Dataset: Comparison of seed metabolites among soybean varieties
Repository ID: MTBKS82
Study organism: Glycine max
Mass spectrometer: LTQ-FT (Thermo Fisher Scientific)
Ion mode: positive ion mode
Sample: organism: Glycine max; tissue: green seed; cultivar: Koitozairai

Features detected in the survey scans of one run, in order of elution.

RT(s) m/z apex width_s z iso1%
3295 1102.611 1.2e3 150 1 49
3295 793.524 1.2e3 44 - -
3295 792.478 1.1e3 47 - -
3295 1102.536 1.1e3 148 - -
3295 775.495 1.0e3 52 - -
3295 793.547 9.0e2 33 - -
3295 792.591 8.3e2 52 - -
3295 792.605 7.8e2 39 - -
3295 886.532 7.3e2 25 - -
3298 613.458 3.1e3 36 1 38
3298 654.509 1.8e3 44 1 47
3298 806.562 1.1e3 25 - -
3298 306.738 9.4e2 33 - -
3298 859.605 9.2e2 25 - -
3301 806.578 5.6e3 36 1 52
3301 886.556 2.8e3 44 - -
3301 710.485 7.8e2 25 - -
3304 793.566 5.9e3 50 - -
3304 845.588 9.7e2 33 - -
3304 306.735 9.0e2 41 - -
3304 711.496 8.6e2 19 - -
3306 1133.711 2.8e3 127 1 41
3306 1135.751 2.0e3 50 - -
3306 792.521 1.8e3 41 - -
3306 1133.618 1.2e3 75 - -
3306 1118.551 7.9e2 33 - -
3309 1132.654 2.1e3 86 - -
3309 583.415 2.0e3 27 1 52
3309 1133.795 1.9e3 75 1 47
3312 1132.876 1.4e3 50 - -
3312 1383.812 1.2e3 50 - -
3312 1083.690 1.1e3 28 - -
3312 775.562 8.4e2 58 - -
3312 436.282 7.4e2 22 - -
3315 1133.835 1.5e3 116 - -
3315 188.017 1.2e3 69 - -
3315 1133.573 1.0e3 113 - -
3317 378.016 2.1e3 33 - -
3317 872.655 1.0e3 52 - -
3320 377.041 2.5e3 53 - -
3320 1132.791 2.5e3 143 - -
3320 378.045 1.4e3 50 - -
3323 378.038 3.4e3 44 - -
3323 1125.714 1.9e3 19 - -
3323 376.007 7.5e2 44 - -
3323 1118.580 7.5e2 28 - -
3326 1120.756 1.2e3 47 - -
3326 189.015 9.1e2 103 - -
3326 378.053 7.4e2 25 - -
3328 1123.592 2.6e3 61 - -
3328 810.439 7.5e2 28 - -
3328 304.641 7.4e2 44 - -
3334 378.016 2.5e3 14 - -
3334 872.604 2.0e3 53 - -
3334 550.829 8.1e2 83 - -
3337 1123.785 1.7e3 36 1 63
3337 1101.825 1.1e3 28 - -
3337 377.045 1.0e3 50 - -
3337 377.032 7.5e2 72 - -
3340 1125.744 1.3e3 97 - -
3342 709.480 1.7e3 81 - -
3342 1139.522 9.1e2 36 - -
3342 236.179 7.5e2 20 - -
3342 1123.863 7.5e2 14 - -
3345 702.507 3.0e3 83 1 56
3345 380.023 1.3e3 83 - -
3345 1140.557 1.0e3 25 - -
3348 1124.711 5.8e3 91 - -
3348 1123.594 3.0e3 55 - -
3348 1124.512 2.4e3 94 - -
3348 1142.661 1.7e3 53 - -
3348 561.820 1.5e3 97 - -
3348 561.839 9.2e2 61 - -
3348 1124.475 8.2e2 22 - -
3351 376.019 2.3e3 47 - -
3351 188.017 1.1e3 83 - -
3351 236.180 7.2e2 81 - -
3353 726.507 1.5e3 53 - -
3353 1132.566 1.3e3 149 - -
3353 699.596 9.7e2 31 - -
3356 1123.509 3.2e3 100 - -
3359 1125.714 2.2e3 42 - -
3362 1123.471 1.2e3 42 3 156
3362 304.639 1.0e3 103 - -
3365 562.321 1.1e3 67 - -
3365 1083.687 1.0e3 33 - -
3368 188.018 7.1e2 47 - -
3370 1123.553 2.9e3 89 - -
3370 378.016 2.6e3 44 - -
3370 382.029 1.1e3 92 - -
3370 117.589 1.1e3 78 - -
3370 1125.515 1.0e3 69 - -
3370 1118.859 7.5e2 28 - -
3373 1123.736 4.1e3 72 - -
3376 1126.685 1.8e3 86 - -
3376 1123.433 1.1e3 94 - -
3376 376.057 8.8e2 30 - -
3379 1119.748 2.9e3 14 - -
3379 1124.597 2.5e3 55 1 46
3379 1120.695 9.2e2 33 - -
3379 810.462 7.3e2 22 - -
3381 1139.614 2.8e3 97 - -
3381 1134.670 8.1e2 17 - -
3384 703.510 1.8e3 22 - -
3384 873.609 8.9e2 17 - -
3384 738.508 7.4e2 25 - -
3387 567.420 2.4e3 28 - -
3387 808.557 1.7e3 22 - -
3387 872.554 1.3e3 19 - -
3387 1134.798 9.2e2 24 - -
3390 568.428 6.1e3 25 1 22
3390 1124.741 2.9e3 91 - -
3390 1124.824 1.5e3 75 - -
3390 378.046 1.3e3 50 - -
3390 561.842 1.1e3 50 - -
3390 551.404 1.1e3 14 - -
3392 552.428 4.4e3 19 - -
3392 378.040 2.7e3 25 1 25
3392 377.041 2.0e3 46 - -
3392 1118.778 2.0e3 143 - -
3392 640.437 1.5e3 16 - -
3392 714.586 1.2e3 19 - -
3395 714.518 2.6e3 16 1 61
3395 585.430 2.6e3 25 - -
3395 1124.556 2.2e3 102 - -
3395 1124.786 9.7e2 22 - -
3395 568.407 9.1e2 22 - -
3395 1101.601 8.4e2 16 - -
3401 716.523 5.1e3 13 1 54
3401 714.504 2.7e3 19 - -
3401 1140.618 2.6e3 66 - -
3401 1140.747 1.7e3 13 - -
3401 1140.703 1.7e3 80 1 53
3401 1134.712 1.4e3 41 - -
3401 1133.875 9.2e2 16 - -
3403 745.502 4.1e3 13 - -
3408 773.348 5.3e3 13 - -
3408 776.122 3.4e3 13 - -
3408 776.167 3.3e3 10 - -
3411 970.425 5.4e3 13 - -
3411 775.901 4.0e3 10 - -
